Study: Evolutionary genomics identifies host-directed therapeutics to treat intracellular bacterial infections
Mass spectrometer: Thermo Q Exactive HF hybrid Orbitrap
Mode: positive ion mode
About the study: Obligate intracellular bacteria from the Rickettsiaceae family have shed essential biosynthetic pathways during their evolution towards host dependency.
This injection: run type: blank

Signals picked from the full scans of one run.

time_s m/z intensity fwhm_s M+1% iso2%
746 230.175 9.1e5 49 - -
747 478.389 1.1e6 49 - -
747 419.316 7.4e5 52 - -
747 341.243 5.7e5 55 - -
747 512.416 4.9e5 214 - -
748 526.432 7.2e5 170 - -
748 488.407 5.4e5 42 - -
749 459.354 7.9e5 52 - -
751 584.525 5.1e5 61 - -
752 232.092 5.2e5 132 - -
754 496.421 4.9e5 206 - -
754 400.297 7.0e5 57 - -
757 327.008 7.9e5 102 - -
757 228.105 1.9e6 31 - -
758 392.228 2.6e6 269 24 5
759 638.572 8.9e5 113 46 -
760 436.254 1.8e6 154 - -
760 480.280 6.7e5 67 26 -
760 462.306 7.1e5 50 - -
763 224.176 7.4e5 103 - -
763 235.238 9.3e5 6 16 -
763 249.254 7.1e5 36 15 -
763 353.157 1.4e6 4 18 -
763 397.184 1.0e6 5 19 -
763 368.425 8.3e5 3 27 -
763 243.942 6.0e5 2 - -
764 226.952 1.7e6 3 3 -
764 430.914 1.1e6 2 - -
764 569.433 6.0e5 2 30 15
764 447.904 5.6e5 2 - -
764 331.209 5.1e5 2 - -
764 362.926 8.8e5 2 - -
764 498.902 7.5e5 2 - -
764 566.889 5.1e5 2 - -
765 300.145 9.1e5 56 13 -
765 242.121 9.1e5 3 10 9
765 245.270 8.9e5 2 13 -
